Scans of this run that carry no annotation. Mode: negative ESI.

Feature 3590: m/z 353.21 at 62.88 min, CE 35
210.88=0.05
257.30=0.03
259.30=0.11
293.33=0.10
295.40=0.05
307.24=0.13
309.23=0.09
317.87=0.07
335.31=1.00
337.18=0.28

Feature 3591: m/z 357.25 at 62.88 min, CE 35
297.34=0.06
299.44=0.04
310.88=0.16
313.39=0.07
321.22=0.03
323.28=0.04
325.27=0.06
327.10=0.04
339.28=1.00
341.40=0.18

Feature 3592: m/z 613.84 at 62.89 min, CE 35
454.35=0.30
477.30=0.91
533.33=0.42
546.33=0.47
567.01=1.00
568.12=0.40
570.02=0.62
577.07=0.85
595.31=0.74
596.03=0.62

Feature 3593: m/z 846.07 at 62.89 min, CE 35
291.80=0.50
442.94=1.00
777.90=0.71
778.86=0.50
799.75=0.47
800.86=0.95
809.77=0.97
818.70=0.69
822.53=0.74
827.77=0.78

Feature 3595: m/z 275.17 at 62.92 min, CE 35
257.15=1.00

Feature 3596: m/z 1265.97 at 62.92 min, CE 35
824.23=0.35
906.15=0.06
979.05=0.13
1053.18=0.12
1105.99=1.00
1229.71=0.13

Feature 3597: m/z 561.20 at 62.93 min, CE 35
455.03=0.30
465.22=0.50
471.33=0.42
488.85=0.37
515.14=1.00
517.38=0.50
525.03=0.21
531.81=0.27
542.63=0.43
543.62=0.40

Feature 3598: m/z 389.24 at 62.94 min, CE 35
192.92=0.07
229.39=0.05
261.14=0.07
303.09=0.08
343.04=0.10
345.07=0.18
346.03=0.07
353.28=0.09
371.22=1.00
372.54=0.07

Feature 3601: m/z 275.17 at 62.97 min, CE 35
257.14=1.00
259.23=0.03

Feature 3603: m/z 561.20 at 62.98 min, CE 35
218.85=0.15
309.58=0.22
482.64=1.00
488.18=0.15
488.93=0.13
503.53=0.44
514.92=0.77
531.04=0.16
543.23=0.20
551.51=0.13

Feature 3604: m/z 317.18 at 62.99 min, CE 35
271.14=0.04
281.27=0.14
283.12=0.03
299.31=1.00

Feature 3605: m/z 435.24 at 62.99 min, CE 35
181.97=0.12
305.05=0.23
309.15=0.14
361.18=0.16
388.72=0.42
390.79=0.29
399.36=0.46
400.19=0.16
406.36=0.36
417.24=1.00

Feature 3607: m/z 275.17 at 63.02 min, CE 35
257.18=1.00
259.24=0.03

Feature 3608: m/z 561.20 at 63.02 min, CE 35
465.14=0.23
479.07=0.29
490.65=0.20
507.74=0.25
515.01=1.00
516.40=0.16
525.32=0.36
542.55=0.97
543.31=0.31
551.62=0.19

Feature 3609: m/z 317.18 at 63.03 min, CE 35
255.13=0.05
273.05=0.03
281.20=0.19
283.30=0.03
299.22=1.00
301.36=0.03

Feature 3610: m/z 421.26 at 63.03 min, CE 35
325.29=0.16
339.17=0.28
357.31=1.00
375.36=0.43
377.36=0.21
378.23=0.17
386.14=0.44
389.09=0.39
394.15=0.18
402.97=0.39

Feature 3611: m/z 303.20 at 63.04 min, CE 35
257.22=0.03
259.21=0.03
285.25=1.00
287.33=0.02

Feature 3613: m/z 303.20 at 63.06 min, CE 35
257.02=0.02
258.94=0.02
269.18=0.02
285.28=1.00
287.25=0.05

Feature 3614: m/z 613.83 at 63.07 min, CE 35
281.01=0.22
425.27=0.25
426.77=0.16
443.26=0.19
462.03=0.23
553.81=0.23
566.95=0.28
569.30=0.17
595.18=1.00
596.20=0.30

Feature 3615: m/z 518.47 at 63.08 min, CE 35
305.13=0.26
454.17=0.15
472.14=0.60
472.89=0.22
474.13=0.23
482.22=1.00
489.62=0.37
500.01=0.58
501.23=0.19
509.27=0.48

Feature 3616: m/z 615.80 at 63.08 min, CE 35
249.02=0.44
257.25=0.34
291.31=0.33
528.71=0.31
569.32=0.79
571.32=0.82
596.84=1.00
597.82=0.34
598.62=0.34
606.32=0.39

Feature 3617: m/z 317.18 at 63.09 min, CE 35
255.29=0.02
281.21=0.14
283.22=0.04
299.25=1.00

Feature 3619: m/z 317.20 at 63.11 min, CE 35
271.14=0.02
281.21=0.18
283.28=0.02
299.21=1.00

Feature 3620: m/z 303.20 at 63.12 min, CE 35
241.10=0.04
257.12=0.02
259.17=0.02
285.22=1.00
287.34=0.04

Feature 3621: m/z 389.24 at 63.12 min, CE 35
289.10=0.11
293.09=0.18
303.33=0.12
309.31=0.14
343.04=0.15
345.22=0.29
346.26=0.14
352.61=0.12
353.47=0.09
371.29=1.00

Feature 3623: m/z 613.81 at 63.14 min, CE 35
528.94=0.26
546.14=0.64
552.58=0.19
567.14=0.57
568.11=0.28
576.92=0.23
591.83=0.51
595.21=1.00
596.10=0.75
597.54=0.23

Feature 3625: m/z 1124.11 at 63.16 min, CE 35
717.00=1.00
908.17=0.78

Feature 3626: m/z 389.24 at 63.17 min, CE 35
219.11=0.09
233.15=0.17
275.02=0.15
293.00=0.16
325.14=0.09
339.28=0.10
342.89=0.38
353.19=0.15
371.21=1.00
372.17=0.11

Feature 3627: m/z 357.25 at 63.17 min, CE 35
187.09=0.03
244.23=0.04
295.25=0.05
311.04=0.15
313.14=0.03
321.07=0.03
323.27=0.07
337.17=0.03
339.27=1.00
341.34=0.11

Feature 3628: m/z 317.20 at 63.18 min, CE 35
281.27=0.12
283.21=0.05
299.23=1.00

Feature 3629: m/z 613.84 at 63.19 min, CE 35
392.09=0.13
498.26=0.22
525.54=0.17
554.37=0.13
567.22=0.22
568.17=1.00
582.15=0.15
594.89=0.73
595.65=0.34
596.37=0.41

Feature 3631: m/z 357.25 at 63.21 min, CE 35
183.05=0.02
229.22=0.02
285.08=0.03
295.47=0.03
311.04=0.20
313.22=0.09
321.17=0.03
323.25=0.04
339.32=1.00
341.40=0.11

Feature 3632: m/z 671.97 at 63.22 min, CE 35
220.86=0.37
313.10=0.44
329.34=0.45
421.10=0.45
579.78=0.51
583.08=0.43
610.65=0.93
626.68=0.45
653.09=1.00
657.21=0.54

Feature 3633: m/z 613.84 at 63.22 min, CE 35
409.01=0.15
413.30=0.15
426.98=0.19
456.32=0.17
517.74=0.29
546.06=0.37
567.16=0.35
569.58=0.52
586.80=0.15
595.70=1.00

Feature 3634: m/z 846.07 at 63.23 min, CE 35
561.55=0.36
647.85=0.50
662.31=0.32
669.23=0.39
730.22=0.37
754.89=0.33
800.05=0.77
810.41=0.32
819.12=1.00
823.42=0.43

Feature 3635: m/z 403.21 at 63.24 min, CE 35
171.12=0.20
247.20=0.18
275.15=0.16
306.96=0.24
309.26=0.13
339.23=0.26
357.18=1.00
369.25=0.14
380.04=0.11
385.30=0.82

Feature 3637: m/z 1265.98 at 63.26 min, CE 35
906.00=0.05
1005.79=0.46
1106.11=1.00
1153.18=0.08
1243.19=0.06
1246.32=0.08

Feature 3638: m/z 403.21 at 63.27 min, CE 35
229.08=0.07
289.14=0.13
339.21=0.13
343.23=0.12
356.96=0.44
359.09=0.19
360.00=0.06
366.37=0.07
376.29=0.10
384.99=1.00

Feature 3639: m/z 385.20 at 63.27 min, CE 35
222.99=0.05
277.38=0.04
311.44=0.06
313.29=0.05
325.14=0.05
339.03=0.14
341.48=0.06
349.28=0.14
355.68=0.10
367.20=1.00

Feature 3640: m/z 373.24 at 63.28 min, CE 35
121.84=0.04
258.99=0.04
327.25=0.16
328.47=0.07
337.20=0.11
340.24=0.04
350.57=0.06
355.24=1.00
356.26=0.04
357.43=0.10

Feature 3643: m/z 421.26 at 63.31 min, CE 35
284.22=0.31
331.10=0.17
339.41=0.21
353.17=0.15
357.10=0.33
375.35=1.00
376.92=0.16
385.13=0.19
386.33=0.29
402.88=0.34

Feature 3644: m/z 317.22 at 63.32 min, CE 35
281.23=0.16
283.27=0.03
299.26=1.00

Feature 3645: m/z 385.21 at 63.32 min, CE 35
255.28=0.06
273.30=0.07
287.46=0.05
299.12=0.05
323.23=0.12
341.05=0.21
342.84=0.06
349.28=0.13
350.27=0.06
367.28=1.00

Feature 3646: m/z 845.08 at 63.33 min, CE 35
535.84=0.57
672.38=0.77
702.43=1.00
709.51=0.77
733.27=0.35
737.61=0.50
755.25=0.29
798.71=0.45
802.01=0.42
806.48=0.36

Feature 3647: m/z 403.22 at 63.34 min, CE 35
247.13=0.21
274.95=0.21
287.19=0.17
289.19=0.18
307.19=0.21
315.35=0.20
341.00=0.21
357.25=1.00
358.54=0.18
385.18=0.49

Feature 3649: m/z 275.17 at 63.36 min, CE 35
257.18=1.00
259.15=0.04

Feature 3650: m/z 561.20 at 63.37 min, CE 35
462.37=0.28
465.21=0.11
487.77=0.13
490.14=0.23
508.96=0.32
515.18=0.34
517.22=0.44
524.98=0.79
542.95=1.00
551.29=0.11

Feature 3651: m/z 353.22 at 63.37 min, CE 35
185.07=0.04
257.38=0.04
259.20=0.08
262.78=0.04
307.17=0.07
316.14=0.04
317.27=0.05
335.25=1.00
336.16=0.04
337.49=0.15

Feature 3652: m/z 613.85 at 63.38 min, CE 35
409.83=0.42
501.04=0.25
545.07=0.32
555.83=0.26
567.18=0.43
568.30=0.52
572.68=0.27
595.08=1.00
596.26=0.39
597.02=0.34

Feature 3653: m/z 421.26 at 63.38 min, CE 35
267.83=0.25
269.33=0.24
325.23=0.45
339.39=0.29
343.45=0.15
357.13=0.34
375.02=1.00
385.48=0.50
403.20=0.72
404.17=0.25

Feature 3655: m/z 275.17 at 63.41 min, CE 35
257.15=1.00
259.17=0.02

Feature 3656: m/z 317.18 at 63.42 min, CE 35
255.21=0.02
281.21=0.23
283.25=0.02
299.22=1.00
301.08=0.03

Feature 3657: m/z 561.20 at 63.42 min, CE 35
306.63=0.31
375.59=0.42
463.29=0.51
465.21=0.40
500.03=0.47
514.63=0.94
515.27=0.58
518.06=0.81
525.24=0.41
543.19=1.00

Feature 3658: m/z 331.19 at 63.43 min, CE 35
165.08=0.03
234.97=0.12
251.29=0.02
269.29=0.04
284.59=0.03
285.30=0.03
286.70=0.03
295.23=0.08
313.22=1.00
315.24=0.08

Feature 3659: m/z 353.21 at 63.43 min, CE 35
173.00=0.05
223.30=0.04
241.11=0.06
259.28=0.04
293.36=0.05
309.13=0.08
317.35=0.04
335.24=1.00
335.92=0.04
337.15=0.20

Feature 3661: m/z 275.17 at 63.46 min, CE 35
257.19=1.00
259.12=0.05

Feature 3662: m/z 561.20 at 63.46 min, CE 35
289.31=0.38
456.98=0.39
465.15=0.96
478.84=0.44
515.25=0.64
516.36=0.52
542.93=1.00
545.61=0.39
550.93=0.57
557.72=0.53

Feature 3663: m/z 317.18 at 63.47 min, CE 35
281.26=0.14
283.19=0.05
299.24=1.00

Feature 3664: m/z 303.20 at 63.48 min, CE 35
257.15=0.04
258.81=0.03
285.20=1.00
287.36=0.03

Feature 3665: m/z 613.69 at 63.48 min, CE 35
309.18=0.32
427.55=0.38
465.20=0.28
483.25=0.46
544.59=0.82
567.73=0.48
569.08=1.00
575.35=0.46
577.76=0.50
595.22=0.59

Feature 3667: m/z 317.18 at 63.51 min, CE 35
272.96=0.02
281.23=0.16
299.25=1.00

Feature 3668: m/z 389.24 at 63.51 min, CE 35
114.83=0.08
126.99=0.14
190.95=0.08
213.37=0.11
293.36=0.23
339.16=0.13
343.19=0.14
345.44=0.12
352.42=0.06
371.19=1.00

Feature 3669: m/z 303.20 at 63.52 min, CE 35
241.04=0.04
257.23=0.02
285.20=1.00

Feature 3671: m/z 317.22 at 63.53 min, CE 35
226.89=0.02
255.32=0.04
271.05=0.02
273.08=0.02
281.23=0.17
283.27=0.02
299.23=1.00

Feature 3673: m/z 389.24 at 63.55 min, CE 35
261.18=0.17
275.22=0.26
292.91=0.11
343.29=0.28
345.55=0.14
347.00=0.10
353.20=0.26
360.85=0.08
371.16=1.00
371.97=0.15

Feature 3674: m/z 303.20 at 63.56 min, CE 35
257.06=0.03
285.27=1.00
287.19=0.02

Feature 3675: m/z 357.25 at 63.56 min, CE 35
269.27=0.03
285.12=0.05
297.33=0.04
310.98=0.15
313.17=0.10
321.10=0.07
323.26=0.08
339.25=1.00
340.10=0.04
341.35=0.12

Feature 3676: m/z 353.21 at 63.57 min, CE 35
257.27=0.04
259.18=0.10
263.04=0.04
293.28=0.06
295.13=0.03
297.55=0.04
309.32=0.06
317.09=0.08
335.27=1.00
337.27=0.20

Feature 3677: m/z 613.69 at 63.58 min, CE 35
488.22=0.26
489.22=0.24
518.08=0.25
549.16=0.42
566.80=0.40
568.22=0.49
576.28=0.33
584.91=0.24
595.21=0.31
596.16=1.00

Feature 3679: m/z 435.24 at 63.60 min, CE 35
305.05=0.30
347.03=0.35
350.36=0.24
389.03=1.00
390.03=0.40
391.04=0.32
399.58=0.29
400.34=0.54
417.15=0.34
418.09=0.40

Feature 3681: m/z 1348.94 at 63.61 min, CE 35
1276.48=0.34
1287.25=0.27
1340.41=1.00

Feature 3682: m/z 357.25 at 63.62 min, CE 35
158.93=0.03
177.10=0.06
257.22=0.04
269.40=0.03
285.24=0.05
310.93=0.09
313.14=0.05
339.30=1.00
340.31=0.05
341.39=0.13

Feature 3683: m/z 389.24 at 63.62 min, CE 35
215.11=0.21
229.30=0.14
261.32=0.16
289.12=0.15
343.15=0.38
345.06=0.32
353.41=0.21
370.56=0.13
371.38=1.00
372.22=0.12

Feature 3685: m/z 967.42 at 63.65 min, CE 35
839.11=0.70
881.14=0.19
890.78=0.28
913.35=1.00
931.16=0.66
939.41=0.21
948.80=0.50

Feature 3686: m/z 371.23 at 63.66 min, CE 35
143.02=0.04
203.02=0.04
285.49=0.06
293.08=0.16
325.31=0.09
327.37=0.06
335.43=0.10
352.84=0.31
353.45=1.00
362.19=0.05

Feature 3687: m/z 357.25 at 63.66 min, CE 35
143.10=0.04
285.37=0.04
297.27=0.05
311.06=0.23
313.14=0.05
321.06=0.06
323.56=0.09
339.27=1.00
340.05=0.04
341.20=0.16

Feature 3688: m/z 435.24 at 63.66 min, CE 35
149.04=0.18
353.37=0.23
355.26=0.19
361.26=0.19
375.31=0.40
388.67=0.69
389.41=0.55
390.99=0.84
399.35=0.25
417.15=1.00

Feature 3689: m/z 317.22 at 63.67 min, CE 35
147.04=0.02
227.07=0.03
271.03=0.03
273.08=0.05
281.29=0.09
283.33=0.04
299.32=1.00
301.21=0.05

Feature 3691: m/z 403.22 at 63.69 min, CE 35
232.88=0.15
303.23=0.24
307.01=0.18
339.25=0.21
343.07=0.14
357.16=0.74
359.83=0.16
367.30=0.17
385.09=1.00
387.34=0.17

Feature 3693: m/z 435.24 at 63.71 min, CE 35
291.83=0.28
338.33=0.28
379.00=0.30
389.15=1.00
391.96=0.26
396.65=0.35
399.31=0.26
403.25=0.27
406.90=0.40
417.31=0.63

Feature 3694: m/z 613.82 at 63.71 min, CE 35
263.16=0.26
465.38=0.33
517.41=0.41
530.18=0.41
545.21=0.53
567.95=1.00
569.06=0.38
577.53=0.41
604.16=0.34
605.41=0.35

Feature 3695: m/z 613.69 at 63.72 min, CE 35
311.05=0.33
317.14=0.29
520.67=0.29
529.48=0.41
541.34=0.37
551.14=0.34
577.29=0.27
578.26=0.35
595.11=1.00
596.26=0.82

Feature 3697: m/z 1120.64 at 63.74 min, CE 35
977.68=1.00
980.65=0.47
982.98=0.16
1040.19=0.52

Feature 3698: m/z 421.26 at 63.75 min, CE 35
339.32=0.54
357.22=0.70
375.12=0.47
376.84=0.46
377.90=0.60
382.25=0.20
385.32=0.58
386.30=1.00
401.21=0.16
402.93=0.46

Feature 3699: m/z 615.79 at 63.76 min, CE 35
365.95=0.22
441.00=0.18
442.02=0.21
528.07=0.39
568.92=0.50
570.19=0.26
572.04=0.19
597.34=1.00
598.00=0.39
598.85=0.20

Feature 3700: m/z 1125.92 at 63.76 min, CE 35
1033.86=0.71
1090.01=0.71
1098.08=1.00

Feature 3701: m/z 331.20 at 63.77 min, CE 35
229.18=0.03
234.88=0.13
268.19=0.05
269.31=0.03
285.00=0.02
295.21=0.22
297.24=0.03
313.24=1.00
315.42=0.02
330.86=0.03

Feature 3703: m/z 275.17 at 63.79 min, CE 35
257.14=1.00
259.29=0.03

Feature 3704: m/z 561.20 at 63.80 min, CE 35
261.29=0.16
496.35=0.20
507.51=0.58
514.26=0.99
515.26=1.00
516.95=0.28
531.19=0.20
533.74=0.21
542.94=0.17
552.58=0.19

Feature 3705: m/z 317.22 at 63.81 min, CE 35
255.17=0.03
271.10=0.02
273.21=0.03
281.23=0.03
299.21=1.00
301.31=0.04

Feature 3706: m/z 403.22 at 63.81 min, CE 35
275.07=0.26
289.27=0.32
315.15=0.23
339.11=0.27
357.06=1.00
359.45=0.31
365.22=0.28
367.30=0.60
385.03=0.97
385.73=0.30

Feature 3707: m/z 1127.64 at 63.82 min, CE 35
543.79=0.31
1082.96=0.56
1087.04=1.00
1097.55=0.18
1113.07=0.74
1124.02=0.66

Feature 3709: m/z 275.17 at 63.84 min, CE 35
230.99=0.02
257.23=1.00

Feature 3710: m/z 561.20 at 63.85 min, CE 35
443.53=0.36
476.93=0.58
499.52=0.27
515.10=0.70
516.22=0.40
523.99=0.26
533.71=0.30
542.86=1.00
543.66=0.45
544.35=0.25

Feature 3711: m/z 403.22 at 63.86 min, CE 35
289.19=0.30
299.22=0.17
301.48=0.15
309.38=0.16
323.25=0.20
343.18=0.14
357.06=1.00
359.09=0.20
367.39=0.36
385.14=0.71

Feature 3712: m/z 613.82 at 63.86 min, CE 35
243.02=0.32
517.29=0.36
532.17=0.37
538.05=0.41
558.22=0.41
567.29=0.52
586.00=0.40
588.32=0.33
592.71=0.53
595.51=1.00

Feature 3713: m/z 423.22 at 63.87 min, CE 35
305.02=0.12
333.22=0.14
353.16=0.10
354.08=0.10
369.65=0.30
377.12=0.11
379.17=0.13
386.99=1.00
388.23=0.43
405.12=0.61

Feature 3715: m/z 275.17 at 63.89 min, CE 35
257.25=1.00
259.20=0.03

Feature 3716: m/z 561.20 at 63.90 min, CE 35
433.39=0.14
464.07=0.16
514.43=0.29
515.26=0.35
517.71=0.12
526.19=0.27
538.96=0.12
542.92=1.00
543.91=0.18
551.61=0.15

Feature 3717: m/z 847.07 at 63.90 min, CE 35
493.91=0.26
517.20=0.22
694.69=0.42
718.02=0.46
740.87=0.34
779.18=0.20
800.74=0.54
824.63=0.23
828.92=1.00
847.44=0.34

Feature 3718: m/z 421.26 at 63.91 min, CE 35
325.32=0.51
339.24=0.67
357.31=0.42
374.44=0.29
375.15=0.34
377.49=0.31
378.22=0.14
385.57=0.33
386.38=0.29
403.16=1.00

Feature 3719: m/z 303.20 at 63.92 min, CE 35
285.22=1.00
287.35=0.03

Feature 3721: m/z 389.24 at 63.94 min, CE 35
173.07=0.16
229.12=0.12
261.31=0.12
285.20=0.18
293.10=0.23
327.18=0.13
343.30=0.32
353.26=0.19
371.28=1.00
372.08=0.12

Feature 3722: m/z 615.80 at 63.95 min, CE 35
370.08=0.42
467.56=0.20
561.57=0.44
569.24=0.81
570.04=0.59
597.09=1.00
598.35=0.58
600.60=0.20
606.60=0.12

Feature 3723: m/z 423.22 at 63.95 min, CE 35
197.17=0.27
352.18=0.61
361.31=0.35
364.00=0.27
367.11=0.28
376.83=0.35
377.51=0.59
379.05=0.31
387.29=1.00
405.24=0.72

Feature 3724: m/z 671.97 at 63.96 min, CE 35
243.91=0.52
467.36=0.28
478.27=0.48
565.13=0.32
576.17=0.31
625.72=1.00
628.28=0.74
636.06=0.36
653.47=0.55
655.03=0.32

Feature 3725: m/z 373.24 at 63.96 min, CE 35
269.30=0.04
273.34=0.09
315.42=0.05
327.14=0.10
329.22=0.06
337.20=0.19
339.28=0.08
346.67=0.06
355.32=1.00
357.36=0.07

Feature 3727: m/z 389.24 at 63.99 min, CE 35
159.04=0.08
261.26=0.11
275.15=0.14
292.96=0.10
325.45=0.10
329.30=0.10
343.14=0.12
345.07=0.15
353.35=0.30
371.27=1.00

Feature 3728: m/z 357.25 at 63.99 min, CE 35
259.33=0.03
285.41=0.03
289.12=0.04
295.07=0.06
297.32=0.04
311.15=0.18
312.91=0.05
323.19=0.09
339.26=1.00
341.34=0.13

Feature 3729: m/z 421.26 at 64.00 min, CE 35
267.00=0.19
339.35=0.25
341.40=0.24
357.26=1.00
374.62=0.36
375.22=0.38
376.82=0.24
385.38=0.30
386.24=0.37
403.21=0.41

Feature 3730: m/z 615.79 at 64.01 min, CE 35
383.34=0.67
487.15=0.68
519.18=0.38
569.31=0.80
570.11=0.82
572.00=0.50
579.66=0.80
580.29=0.48
596.61=0.91
597.76=1.00

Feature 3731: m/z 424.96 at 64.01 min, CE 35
313.26=0.24
345.11=0.16
353.22=0.48
368.99=0.18
379.23=0.33
388.17=0.19
389.25=0.33
396.95=0.23
406.18=0.46
407.01=1.00

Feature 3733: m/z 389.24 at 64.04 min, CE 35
261.28=0.14
287.28=0.16
292.92=0.19
337.29=0.17
343.16=0.48
345.04=0.17
346.74=0.13
353.40=0.28
371.30=1.00
373.30=0.14

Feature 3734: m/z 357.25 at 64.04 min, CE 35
297.18=0.04
310.96=0.18
313.28=0.07
314.00=0.03
321.21=0.03
321.99=0.07
323.42=0.08
339.22=1.00
340.12=0.06
341.37=0.20

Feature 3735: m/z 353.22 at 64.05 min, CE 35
243.17=0.06
257.35=0.06
291.29=0.03
307.07=0.04
307.79=0.06
309.36=0.07
316.19=0.03
317.27=0.07
335.22=1.00
337.13=0.15

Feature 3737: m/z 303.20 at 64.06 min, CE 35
257.01=0.04
285.20=1.00

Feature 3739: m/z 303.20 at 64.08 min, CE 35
257.09=0.02
285.30=1.00

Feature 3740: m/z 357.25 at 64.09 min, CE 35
184.85=0.03
285.26=0.04
295.19=0.03
310.95=0.13
313.17=0.05
323.42=0.11
339.36=1.00
341.37=0.08

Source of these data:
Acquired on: LTQ-FT (Thermo Fisher Scientific)
Sample: blank injection
Title: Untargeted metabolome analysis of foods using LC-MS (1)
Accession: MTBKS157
